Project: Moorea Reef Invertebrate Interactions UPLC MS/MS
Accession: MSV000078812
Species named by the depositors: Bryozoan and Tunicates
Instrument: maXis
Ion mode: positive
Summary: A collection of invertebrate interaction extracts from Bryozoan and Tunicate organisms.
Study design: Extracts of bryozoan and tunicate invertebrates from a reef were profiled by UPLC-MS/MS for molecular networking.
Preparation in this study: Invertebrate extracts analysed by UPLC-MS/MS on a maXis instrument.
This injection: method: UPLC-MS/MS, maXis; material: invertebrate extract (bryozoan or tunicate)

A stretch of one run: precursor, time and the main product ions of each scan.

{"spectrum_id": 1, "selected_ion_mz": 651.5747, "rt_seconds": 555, "mzs": [115.0862,117.9977,141.0616,215.0725,224.0669,235.1327,237.2204,277.1617,351.2948,369.3112,370.3104,370.3366,378.2905,384.1740,589.4001,648.4437,649.5966,651.5679], "intensities": [62,24,24,26,30,25,47,33,100,83,29,25,25,28,24,30,26,76]}

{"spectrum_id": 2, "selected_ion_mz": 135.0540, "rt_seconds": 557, "mzs": [105.0541,106.0631,113.1127,120.0854,121.0854], "intensities": [11,41,19,9,100]}

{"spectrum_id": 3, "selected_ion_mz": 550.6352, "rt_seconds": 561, "mzs": [145.1039,158.9613,179.1042,209.1376,213.0764,230.9249,232.1597,236.2139,294.9269,298.3594,309.1886,311.1853,378.2446,393.1971,451.6561,510.3521,515.2841,550.6294], "intensities": [8,9,9,8,10,13,8,8,9,8,8,11,8,8,8,10,8,100]}

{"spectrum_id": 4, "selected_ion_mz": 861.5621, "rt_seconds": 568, "mzs": [184.0733,415.1777,416.1897,440.3987,441.2977,442.3018,471.2369,473.2449,527.3035,528.3075,581.2403,619.2899,675.3306,676.3516,731.4034,805.5380,858.5244,858.6553], "intensities": [23,55,23,16,100,30,67,16,46,24,44,17,21,17,17,16,18,18]}

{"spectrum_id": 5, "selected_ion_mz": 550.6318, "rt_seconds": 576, "mzs": [111.1289,173.0919,253.1392,264.2812,269.1111,270.2880,284.2945,296.2469,298.2702,299.3050,311.2926,312.3795,413.2613,465.2324,486.2366,487.3161,489.4215,550.6268], "intensities": [8,8,7,10,9,12,17,8,7,9,16,8,8,8,8,8,8,100]}

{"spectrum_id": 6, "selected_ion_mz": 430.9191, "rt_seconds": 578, "mzs": [90.9763,149.0185,152.0837,158.9650,194.9949,226.9542,265.1519,311.2908,312.2958,345.2770,359.2565,363.1689,363.2865,378.3145,387.7932,390.2176,412.0172,429.2799], "intensities": [38,34,41,100,32,41,18,13,33,23,38,29,22,32,29,12,20,31]}

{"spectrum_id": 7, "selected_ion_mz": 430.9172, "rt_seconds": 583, "mzs": [70.0827,119.0828,158.9412,158.9628,186.1895,198.2131,226.9507,258.9314,297.0657,298.0332,316.0143,361.2307,391.3379,409.2882,411.3631,428.3776,429.2613,429.3657], "intensities": [15,11,12,100,15,13,71,11,11,16,17,12,12,16,14,13,16,25]}

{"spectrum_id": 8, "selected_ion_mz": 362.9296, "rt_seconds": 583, "mzs": [143.0865,149.1326,151.1578,158.9637,171.1193,184.0717,193.0834,199.1439,226.2130,226.9458,227.9587,245.2306,251.2409,268.2178,276.2049,308.1439,317.2034,331.3357], "intensities": [55,44,46,100,61,58,45,57,59,40,51,51,42,49,66,47,55,42]}

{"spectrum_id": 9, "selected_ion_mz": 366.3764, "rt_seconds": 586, "mzs": [95.0885,108.0951,111.0802,121.0618,121.1000,123.1166,147.1187,149.1376,157.0998,159.9611,184.0707,197.1339,199.1469,207.2065,212.1457,213.1667,268.0846,324.3209], "intensities": [100,45,49,44,45,46,43,38,44,37,43,40,46,39,43,46,45,42]}

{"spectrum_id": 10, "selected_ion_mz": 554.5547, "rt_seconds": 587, "mzs": [122.0839,170.1375,256.2643,269.2461,270.2790,283.2609,284.2948,297.2793,298.3075,302.3081,311.2935,312.2980,325.1599,360.3058,537.5305,551.3134,551.6355,554.5512], "intensities": [6,6,19,8,25,39,31,36,10,6,98,26,6,8,6,6,7,100]}

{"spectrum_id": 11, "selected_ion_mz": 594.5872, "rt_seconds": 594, "mzs": [241.2750,256.2618,283.2615,284.2703,285.3033,311.2893,312.3307,313.3273,336.3214,338.3397,339.3438,356.3560,365.3342,591.5439,592.4233,592.5566,592.6800,594.5795], "intensities": [7,18,40,27,9,8,10,7,9,55,16,11,7,32,7,14,8,100]}

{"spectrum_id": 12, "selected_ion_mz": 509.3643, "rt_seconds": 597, "mzs": [161.0924,226.9466,256.2613,267.1213,283.2605,283.2940,311.2907,325.8412,328.2223,375.1566,397.2324,398.2420,401.2961,405.3144,474.3112,475.3037,507.3284,509.3624], "intensities": [18,17,29,22,21,17,18,20,20,21,42,19,18,18,19,17,19,100]}

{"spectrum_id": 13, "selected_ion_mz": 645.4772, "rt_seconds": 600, "mzs": [201.1364,226.9524,227.1057,245.1210,284.2795,286.1393,304.1547,340.3567,350.1588,360.2172,378.2265,406.2172,416.2768,462.2816,490.3516,599.5438,643.5260,645.4707], "intensities": [9,15,8,15,13,16,9,8,8,8,11,8,9,20,10,8,17,100]}

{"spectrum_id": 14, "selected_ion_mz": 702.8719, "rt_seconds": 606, "mzs": [81.0169,111.8954,155.0708,184.0705,201.0146,226.9505,232.1262,232.2111,323.2552,323.2802,333.0646,337.2731,362.9267,375.2641,473.2631,480.2681,642.4390,700.6339], "intensities": [9,9,9,45,9,100,10,10,11,11,10,20,21,9,9,9,10,32]}

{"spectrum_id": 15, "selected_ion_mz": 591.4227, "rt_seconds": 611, "mzs": [216.9321,240.1431,262.2289,278.1721,283.2619,284.2961,338.3407,339.3459,356.3557,365.3396,482.1580,542.9619,553.0000,583.0416,588.5635,589.4808,589.5383,591.4156], "intensities": [5,4,5,5,87,36,100,11,8,12,5,5,4,5,6,5,6,61]}

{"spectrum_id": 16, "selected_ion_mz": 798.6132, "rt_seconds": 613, "mzs": [135.1162,146.9859,161.0949,168.0784,184.0740,185.0739,276.9293,299.2052,366.9003,367.2433,605.3932,732.4760,739.5563,742.4851,743.4710,795.5330,795.6281,798.6026], "intensities": [11,11,11,25,100,11,12,12,12,13,14,14,11,13,12,11,13,92]}

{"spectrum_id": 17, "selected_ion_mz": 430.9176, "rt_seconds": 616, "mzs": [150.0986,158.9628,158.9849,159.9711,163.0752,186.2276,226.9544,244.7887,283.1369,298.3460,311.2909,319.1976,346.2794,428.2627,428.4809,429.2594,429.3088,429.3481], "intensities": [17,100,23,19,23,21,39,18,17,21,18,18,18,25,18,22,28,19]}

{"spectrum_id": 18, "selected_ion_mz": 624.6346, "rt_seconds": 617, "mzs": [158.1148,216.9261,226.9493,239.0930,283.2571,284.2689,288.1249,297.2645,311.2921,312.2950,340.3552,341.3605,342.3652,357.2610,435.3172,447.3676,606.6252,624.6301], "intensities": [12,12,31,12,11,12,12,11,17,36,34,14,11,11,11,14,11,100]}

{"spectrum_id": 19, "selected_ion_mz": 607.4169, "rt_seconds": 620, "mzs": [117.0924,135.0009,147.1140,158.9616,200.9542,226.9637,235.1457,267.0535,284.2057,284.2863,407.2314,491.3472,517.4094,530.2006,565.4317,605.3937,605.4656,607.4127], "intensities": [11,11,12,9,16,12,10,12,10,12,11,11,11,11,10,18,16,100]}

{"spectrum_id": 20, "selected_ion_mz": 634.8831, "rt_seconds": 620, "mzs": [90.9803,115.0525,145.8190,158.9695,159.9662,169.0031,170.1142,179.0859,225.0763,226.9502,227.9518,262.1042,264.1252,265.1263,294.9361,300.3009,327.0743,570.4828], "intensities": [9,10,11,14,10,9,9,9,22,100,11,11,9,9,16,10,10,13]}

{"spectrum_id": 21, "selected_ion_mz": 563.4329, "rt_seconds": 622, "mzs": [75.0033,158.9653,207.8486,226.9521,283.2599,284.2930,287.1844,290.1412,294.9378,311.2938,312.3247,451.3002,452.3137,493.3870,560.3118,561.3358,561.4083,563.4293], "intensities": [9,23,9,100,23,37,10,9,9,13,19,9,10,13,10,13,14,99]}

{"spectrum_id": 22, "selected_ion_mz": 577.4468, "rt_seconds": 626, "mzs": [76.0783,135.0030,178.0543,192.1804,235.1574,277.1511,285.3161,305.1068,307.1844,459.4202,463.3015,474.4279,518.4016,557.7947,574.4880,574.9529,575.4267,575.4941], "intensities": [25,23,23,19,23,19,22,21,22,19,22,19,19,20,20,23,100,31]}

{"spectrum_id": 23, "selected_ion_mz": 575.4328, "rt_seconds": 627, "mzs": [123.1211,158.9665,169.1219,194.0602,253.1803,269.1832,271.2659,301.2216,323.2008,352.1819,396.2008,463.3076,465.3144,518.4360,533.4476,573.4285,573.4775,575.4297], "intensities": [22,18,18,21,19,21,19,20,20,21,19,41,23,27,20,24,37,100]}

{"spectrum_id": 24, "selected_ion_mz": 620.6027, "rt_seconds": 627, "mzs": [144.1425,158.9640,216.9271,226.9582,242.9221,268.3061,311.2915,312.3034,313.3156,336.3227,340.3580,399.4777,408.2874,507.3154,576.2230,617.5012,618.5394,620.5980], "intensities": [13,18,13,12,12,14,33,23,12,43,20,15,12,12,12,22,22,100]}

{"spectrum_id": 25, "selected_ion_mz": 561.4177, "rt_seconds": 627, "mzs": [97.0621,133.0850,140.9605,158.9665,218.9196,279.1517,350.1840,364.1819,389.1930,422.3317,449.2835,449.9971,489.3913,496.2573,558.4908,559.3326,559.4329,559.5004], "intensities": [43,38,39,40,50,41,39,35,35,37,37,49,38,40,40,39,86,100]}

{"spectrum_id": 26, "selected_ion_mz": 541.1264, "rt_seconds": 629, "mzs": [135.0009,195.1006,212.2385,216.9205,226.9457,256.2631,257.2637,258.2696,264.1359,283.2643,284.2708,284.2952,285.2909,311.2991,313.2980,333.2541,539.2839,541.1188], "intensities": [22,19,19,19,19,100,21,19,19,53,22,46,21,26,22,20,22,65]}

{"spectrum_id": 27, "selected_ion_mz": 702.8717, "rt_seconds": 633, "mzs": [158.9651,184.0703,226.9490,231.2062,249.2306,294.9410,306.2790,323.2614,324.2687,362.9219,387.2803,430.9115,452.3330,558.5073,561.5280,635.4510,637.4284,699.5873], "intensities": [28,36,100,18,19,26,18,20,16,24,16,16,19,17,27,28,22,28]}

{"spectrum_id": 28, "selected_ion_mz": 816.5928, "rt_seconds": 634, "mzs": [130.8824,158.8889,158.9642,184.0808,221.1595,226.9540,236.0189,259.2009,362.9346,754.4865,757.5128,758.5283,759.5218,760.5473,761.0582,782.0406,813.5706,814.5609], "intensities": [67,73,58,68,58,56,56,64,54,60,83,63,67,100,71,53,88,54]}

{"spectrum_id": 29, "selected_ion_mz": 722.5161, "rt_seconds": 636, "mzs": [91.0560,107.0841,127.1075,161.0798,164.0067,177.1610,184.0707,243.9521,265.2003,328.2603,359.2542,360.2609,363.3111,582.4986,651.4238,679.4687,682.4827,720.5484], "intensities": [25,24,25,25,28,23,24,24,23,24,100,25,23,29,24,26,26,39]}

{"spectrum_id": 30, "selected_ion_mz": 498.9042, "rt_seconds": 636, "mzs": [105.9530,130.0257,158.9611,159.9710,178.0941,226.9536,263.2507,318.1854,371.3215,385.1302,391.3300,391.8535,496.8284,497.3295], "intensities": [23,58,100,50,31,67,23,35,33,24,21,24,34,41]}

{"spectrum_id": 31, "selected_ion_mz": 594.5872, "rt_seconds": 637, "mzs": [123.0812,258.2373,274.2449,283.2616,284.2411,311.1257,311.2887,338.3377,339.3385,342.3411,396.3429,431.3301,439.1935,562.6766,574.5477,587.3908,592.5939,594.5827], "intensities": [8,8,8,71,8,9,8,63,22,9,9,8,9,8,8,10,9,100]}

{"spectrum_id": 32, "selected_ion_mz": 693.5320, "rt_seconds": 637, "mzs": [125.0818,161.1302,184.0715,277.1378,311.2520,326.2795,333.2368,353.2610,363.2824,407.8730,420.8813,486.9913,512.4527,587.4921,690.5185,691.4669,691.5956,693.5275], "intensities": [10,10,17,9,13,11,12,10,12,9,10,10,9,9,9,11,13,100]}

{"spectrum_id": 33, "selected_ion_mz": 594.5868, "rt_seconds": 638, "mzs": [158.9640,194.1128,195.1173,223.1545,283.2634,287.1841,311.3000,318.8389,338.3406,339.3461,339.9207,357.3628,366.3676,412.2314,428.8516,477.9225,592.5349,594.5801], "intensities": [4,5,4,4,46,4,5,4,41,13,5,9,4,5,4,4,6,100]}

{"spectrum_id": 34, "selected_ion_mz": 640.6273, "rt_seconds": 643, "mzs": [158.9630,264.2706,265.2684,268.2617,269.2593,282.2828,283.2609,300.2917,301.2889,312.3271,342.3183,379.9372,400.2610,569.3870,604.6157,622.6078,638.4653,638.6129], "intensities": [24,69,21,23,21,21,55,28,22,27,23,25,21,21,28,71,23,100]}

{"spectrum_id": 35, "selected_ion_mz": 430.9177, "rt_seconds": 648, "mzs": [90.9879,91.9790,158.9633,165.0856,184.8867,193.0780,226.9486,227.9579,248.2178,252.7634,293.1678,298.3430,355.2759,371.2304,415.2702,415.2986,429.1858,429.3053], "intensities": [18,19,100,16,14,15,64,17,23,14,15,15,20,17,14,19,20,16]}

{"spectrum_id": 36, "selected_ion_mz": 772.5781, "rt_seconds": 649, "mzs": [158.9650,175.0402,184.0714,195.1089,226.9512,308.1127,322.1253,322.2145,335.2198,362.9290,391.2800,430.9146,519.3697,660.4510,703.3888,711.5040,769.6544,772.5689], "intensities": [7,9,8,7,44,9,7,8,9,19,19,22,9,13,8,8,11,100]}

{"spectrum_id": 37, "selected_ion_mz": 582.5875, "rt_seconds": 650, "mzs": [102.8722,119.0590,159.0843,171.2233,181.1598,209.1321,254.1055,255.2323,261.0675,283.2622,298.3055,302.2546,311.2934,312.3013,312.3293,337.2379,579.4614,580.4492], "intensities": [19,22,23,18,20,18,18,25,18,58,29,32,100,22,23,20,48,19]}

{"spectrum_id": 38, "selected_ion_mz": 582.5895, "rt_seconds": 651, "mzs": [123.0813,177.1611,201.1672,225.0688,226.9574,233.0730,270.2773,283.2621,284.2694,297.2802,298.3158,311.2963,312.2960,312.3211,386.2711,403.2709,491.3323,582.5823], "intensities": [22,23,21,20,20,20,25,32,30,36,27,56,35,63,20,22,25,100]}

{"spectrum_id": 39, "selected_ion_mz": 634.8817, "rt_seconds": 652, "mzs": [135.1119,158.9637,165.0574,226.9503,280.1864,294.9652,349.2321,356.3525,367.2975,405.3471,411.2469,501.5176,502.4267,507.7818,573.2386,599.4271,631.5674,632.4252], "intensities": [13,29,11,100,13,10,10,10,11,10,10,10,10,12,16,12,10,10]}

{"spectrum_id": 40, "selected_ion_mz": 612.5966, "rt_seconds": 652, "mzs": [107.0534,151.1386,217.1199,270.9714,283.2613,284.2954,286.3020,309.1823,343.2293,352.9104,356.3375,531.3829,579.5274,609.3762,609.4465,609.8738,610.3307,612.5972], "intensities": [17,17,14,18,25,21,15,13,13,14,15,13,21,13,15,14,27,100]}

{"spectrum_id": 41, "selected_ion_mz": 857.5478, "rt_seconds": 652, "mzs": [146.1074,207.1466,213.1582,231.1763,263.1239,295.1121,311.2983,403.3873,408.2716,514.2879,514.3962,619.4450,787.5961,788.5662,789.5471,789.6019,790.5491,855.7090], "intensities": [22,17,17,20,20,18,18,22,18,21,18,19,18,22,100,20,34,27]}

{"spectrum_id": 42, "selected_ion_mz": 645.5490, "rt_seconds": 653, "mzs": [129.9897,192.1091,253.1429,267.2193,284.2527,293.2154,313.3335,351.2273,371.1652,441.1473,444.2860,461.3632,505.5388,518.4279,612.4060,638.7808,642.4390,645.5469], "intensities": [25,30,29,26,26,37,26,31,28,30,28,24,33,25,25,25,31,100]}

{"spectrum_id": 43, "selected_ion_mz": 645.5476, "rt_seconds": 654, "mzs": [109.0631,226.9532,236.1718,312.8762,333.3055,356.3191,454.3669,487.4229,534.9288,540.0842,589.4576,591.3617,642.5930,643.4448,643.4877,643.5334,643.6101,645.5422], "intensities": [21,43,19,20,21,18,19,19,19,19,18,21,30,21,23,31,52,100]}

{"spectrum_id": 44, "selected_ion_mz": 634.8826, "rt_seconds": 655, "mzs": [123.1145,130.8460,138.0640,145.1233,158.9642,226.1715,226.9512,228.9529,240.1588,267.1542,294.9402,295.2180,325.2675,366.2994,383.3609,569.4447,631.5081,632.6000], "intensities": [7,6,7,7,21,8,100,6,7,7,8,7,7,7,6,6,6,8]}

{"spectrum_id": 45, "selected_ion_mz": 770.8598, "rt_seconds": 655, "mzs": [123.8859,146.9867,158.9641,161.0548,184.0759,185.0751,226.9530,279.0878,297.0967,298.1059,362.9266,389.3228,430.9152,461.2606,501.4285,637.4749,767.4802,768.6003], "intensities": [19,17,23,20,39,27,83,18,47,18,100,17,33,17,19,18,23,21]}

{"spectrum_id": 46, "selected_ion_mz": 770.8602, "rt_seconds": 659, "mzs": [158.9788,184.0737,226.9499,228.9553,279.0890,280.0999,294.9388,297.0895,362.9247,363.9346,372.2149,396.2753,430.9145,486.2583,498.9072,767.4689,768.4874,768.7068], "intensities": [22,64,65,22,22,23,23,18,100,26,18,18,47,19,22,26,35,23]}

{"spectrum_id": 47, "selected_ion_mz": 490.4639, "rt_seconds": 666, "mzs": [146.9812,158.9618,191.1013,218.9228,222.9108,226.9527,261.1157,274.1891,289.0679,307.1534,383.2593,401.3362,471.3316,472.3123,472.4896,487.4345,488.3753,490.4626], "intensities": [14,10,12,10,14,12,9,14,9,11,13,10,9,9,12,10,13,100]}

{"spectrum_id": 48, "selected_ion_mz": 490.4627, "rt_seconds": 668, "mzs": [158.9652,216.9195,218.9201,223.0622,277.1777,301.2180,349.2242,361.2724,401.2842,401.3480,427.3616,429.3293,431.3097,433.2740,487.3401,488.4279,488.4630,490.4597], "intensities": [10,13,10,16,16,11,10,7,10,12,12,11,10,9,21,11,14,100]}

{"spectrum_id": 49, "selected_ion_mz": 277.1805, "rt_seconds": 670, "mzs": [121.9650,169.9752,190.1702,212.0152,214.0211], "intensities": [38,100,12,44,20]}

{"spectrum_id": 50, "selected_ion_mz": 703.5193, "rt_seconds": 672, "mzs": [176.9862,184.0735,226.9502,233.2093,294.9392,362.9286,364.9256,430.9119,551.3215,591.3814,607.3968,633.5833,636.5621,663.4535,685.4386,700.5616,701.4062,703.5101], "intensities": [11,13,83,11,13,37,12,21,32,15,63,13,12,52,23,12,42,100]}

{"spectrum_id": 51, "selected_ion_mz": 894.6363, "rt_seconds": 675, "mzs": [134.1541,189.1405,223.1426,229.1374,230.2433,231.2571,235.1308,363.9277,620.3806,639.3687,685.4254,691.4292,691.5809,826.6371,827.6453,827.7191,828.6691,891.6086], "intensities": [24,23,24,27,35,24,75,53,33,26,52,28,26,100,33,26,29,29]}

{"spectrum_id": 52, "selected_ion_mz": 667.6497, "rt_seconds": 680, "mzs": [46.9256,91.0598,127.0200,158.9627,226.9484,263.0571,283.2620,311.2946,313.2976,324.1307,352.2934,401.3756,495.2690,603.5416,604.6086,664.5426,665.4414,667.6406], "intensities": [12,14,14,21,38,16,42,44,20,12,12,12,14,26,20,15,14,100]}

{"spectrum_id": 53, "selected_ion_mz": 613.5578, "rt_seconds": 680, "mzs": [221.1501,226.9487,256.2658,279.1148,283.2629,284.2656,312.3196,342.3374,358.2730,474.3283,501.4453,544.5058,548.8307,549.4460,610.5807,610.8209,611.5413,613.5557], "intensities": [21,31,20,20,29,24,50,25,32,21,22,33,21,23,21,22,35,100]}

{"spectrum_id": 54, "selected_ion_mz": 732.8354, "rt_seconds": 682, "mzs": [135.0009,148.0128,155.1009,163.1135,167.9807,184.0702,197.1368,226.9479,362.9315,475.3087,529.5000,670.4481,671.6365,691.4694,693.5028,729.5165,730.6501,732.8317], "intensities": [37,34,39,34,37,46,42,48,36,36,44,37,37,34,34,49,36,100]}

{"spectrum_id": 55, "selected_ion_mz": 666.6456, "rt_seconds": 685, "mzs": [158.9613,176.2279,226.9456,283.2636,284.2702,311.2947,337.2342,356.3515,382.3591,383.3780,597.4957,598.4868,601.4781,603.5873,663.6077,664.2130,664.5989,666.6368], "intensities": [13,13,24,63,24,50,14,13,24,13,22,13,13,13,47,17,19,100]}

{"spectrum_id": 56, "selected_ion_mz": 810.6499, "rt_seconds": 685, "mzs": [184.0744,185.0812,207.2036,232.2205,257.2220,274.2516,351.1708,362.9146,452.4121,453.3997,502.3858,573.9047,612.5626,613.5804,630.5847,792.6147,807.6386,808.6094], "intensities": [62,22,21,24,100,38,22,30,30,35,26,23,40,45,39,45,22,21]}

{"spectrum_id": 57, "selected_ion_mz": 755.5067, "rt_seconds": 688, "mzs": [147.1332,158.9662,184.0739,226.9467,246.2411,362.2865,457.3391,597.5533,619.5280,620.5281,621.5283,657.5204,715.4622,733.8103,752.5927,753.3890,753.5520,753.7356], "intensities": [11,45,31,11,13,15,11,16,100,40,11,12,14,11,13,12,17,11]}

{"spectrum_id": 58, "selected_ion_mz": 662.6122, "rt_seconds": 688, "mzs": [158.9603,251.1246,281.2125,305.1663,311.2973,356.3585,357.3592,438.2941,471.1029,473.0995,495.2564,503.3495,604.5115,637.1225,641.0696,659.5394,660.5679,662.6078], "intensities": [19,17,19,17,26,19,17,16,17,19,17,20,25,16,22,19,23,100]}

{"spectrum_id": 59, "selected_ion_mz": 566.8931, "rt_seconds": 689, "mzs": [154.1536,158.9659,226.9139,226.9509,251.1534,283.2566,284.2928,294.9411,312.3207,323.1473,328.3164,339.1768,345.2367,496.3328,533.7649,564.7081,564.9208,565.3598], "intensities": [7,23,9,100,8,19,27,8,10,8,7,9,9,8,8,9,15,14]}

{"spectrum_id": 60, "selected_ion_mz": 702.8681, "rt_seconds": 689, "mzs": [158.9658,159.9662,176.9893,184.0743,226.9501,296.9428,301.1527,302.2167,323.2581,351.1339,362.9250,362.9950,430.9061,563.4482,631.5273,699.5757,699.6243,700.4805], "intensities": [10,14,13,30,100,12,12,12,10,10,15,10,14,22,12,12,17,15]}

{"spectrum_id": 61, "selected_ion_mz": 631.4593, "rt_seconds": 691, "mzs": [63.9397,100.0731,158.9646,226.9510,271.1376,302.2817,358.1485,362.9637,406.3396,529.4025,532.4593,563.4608,564.4682,628.4135,628.5593,628.6213,629.4232,629.5966], "intensities": [8,10,17,100,8,9,9,8,7,9,7,46,18,9,9,8,8,10]}

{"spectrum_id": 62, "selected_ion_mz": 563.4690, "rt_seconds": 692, "mzs": [101.9141,158.9673,177.1267,226.9516,236.0613,276.2778,280.2726,295.1151,333.1413,403.3109,405.3306,432.3513,513.2413,523.4025,561.3264,561.3685,561.4199,563.4671], "intensities": [13,29,12,100,14,10,9,9,10,19,9,8,10,9,15,10,10,21]}

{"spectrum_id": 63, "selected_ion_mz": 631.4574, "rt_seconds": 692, "mzs": [158.9632,172.1199,226.9507,243.2042,274.2616,285.2761,294.9306,300.2902,301.1145,362.9261,517.3951,563.4653,628.5902,629.3803,629.4449,629.4916,629.5379,629.5888], "intensities": [15,10,100,8,9,9,8,9,8,13,8,22,10,10,10,11,12,10]}

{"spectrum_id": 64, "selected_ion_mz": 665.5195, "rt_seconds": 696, "mzs": [121.1013,158.9619,226.9491,227.9608,249.7241,257.1841,283.2620,284.2997,311.2928,339.3344,348.3035,380.3333,578.4122,662.6087,663.3969,663.5565,663.6135,665.5214], "intensities": [16,16,16,16,16,16,52,18,100,23,19,16,17,17,19,41,22,55]}

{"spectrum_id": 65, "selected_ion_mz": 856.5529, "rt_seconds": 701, "mzs": [184.0760,217.9028,226.9476,227.9455,232.8999,243.9460,248.1547,253.1963,277.1844,361.9419,362.9291,381.1725,446.8716,498.9056,583.8919,788.5616,789.5658,854.4799], "intensities": [21,26,38,29,23,21,31,21,21,28,24,25,22,21,24,100,29,21]}

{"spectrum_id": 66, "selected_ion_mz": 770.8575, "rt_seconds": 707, "mzs": [104.1112,158.9636,184.0726,185.0754,226.9499,244.0921,293.1707,294.9403,362.9268,363.9294,388.2281,430.9145,633.5426,766.5757,767.4838,768.4886,768.5486,768.5900], "intensities": [11,21,80,10,100,9,9,27,47,12,10,50,10,15,19,14,11,11]}

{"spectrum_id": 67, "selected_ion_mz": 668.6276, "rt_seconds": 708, "mzs": [158.9621,164.0061,217.9175,226.9602,283.2625,311.2908,313.3295,362.9245,364.2614,377.2476,393.0476,394.8596,419.3162,430.9160,634.8853,665.5137,666.5724,666.6363], "intensities": [38,35,38,58,58,35,30,51,32,35,36,35,34,100,43,51,51,58]}

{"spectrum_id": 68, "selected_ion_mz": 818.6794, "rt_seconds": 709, "mzs": [133.0620,142.9344,184.0704,185.0744,195.1256,196.1187,223.1485,228.1769,294.9342,315.2231,636.3094,638.6094,639.6145,656.6211,657.6265,658.6349,750.4988,757.5184], "intensities": [22,24,45,21,27,22,28,26,24,24,27,100,45,100,37,27,22,35]}

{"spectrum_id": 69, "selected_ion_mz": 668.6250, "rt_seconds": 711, "mzs": [226.9510,283.2655,284.2614,284.3033,311.2978,312.2988,313.3272,322.1651,431.9046,613.3715,665.3273,665.4636,665.5182,666.4638,666.5393,666.5708,666.6393,668.6158], "intensities": [26,100,31,22,64,28,23,22,22,23,22,44,25,29,37,29,46,63]}

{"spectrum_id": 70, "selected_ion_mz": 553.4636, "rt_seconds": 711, "mzs": [137.0562,219.1615,226.9491,252.2702,266.1603,266.2869,278.2819,284.2929,285.1017,288.2943,441.2934,489.3300,521.7844,550.3051,551.3461,551.4068,551.6371,553.4606], "intensities": [16,14,40,15,14,14,16,16,15,15,14,14,16,16,22,27,19,100]}

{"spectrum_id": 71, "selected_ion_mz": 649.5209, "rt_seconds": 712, "mzs": [106.1253,158.9645,163.1516,226.9537,243.9407,311.1333,331.2928,338.3605,388.2403,388.9735,430.9138,513.4717,561.3998,646.5681,646.6198,647.4410,647.5551,649.5201], "intensities": [23,43,20,48,25,23,18,20,19,19,19,22,23,22,39,32,21,100]}

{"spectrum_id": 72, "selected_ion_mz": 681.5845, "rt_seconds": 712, "mzs": [158.9603,226.9769,265.1942,321.2444,367.0534,379.3295,411.2025,529.3352,539.9587,546.2533,615.4998,616.4770,619.4003,627.3856,678.5199,678.8774,679.5227,681.5768], "intensities": [20,20,20,30,26,20,20,21,29,21,40,40,23,25,20,23,22,100]}

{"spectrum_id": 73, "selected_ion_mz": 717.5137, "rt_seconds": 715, "mzs": [119.0892,150.1349,182.1755,184.0737,226.9494,311.9259,337.2744,351.0288,359.2538,359.2881,364.2582,581.4954,599.8395,649.5111,650.5210,651.5132,714.6443,715.4236], "intensities": [53,30,26,68,48,36,57,29,100,38,42,29,28,96,28,31,33,30]}

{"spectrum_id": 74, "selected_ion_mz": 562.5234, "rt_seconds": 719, "mzs": [137.0976,153.1361,158.9636,199.1182,209.1430,216.9227,217.1571,226.2185,226.9488,267.2052,276.2539,282.3066,405.3014,430.3260,479.2175,530.8627,559.9754,562.5173], "intensities": [10,13,32,12,9,11,9,11,100,9,11,8,12,9,11,9,12,26]}
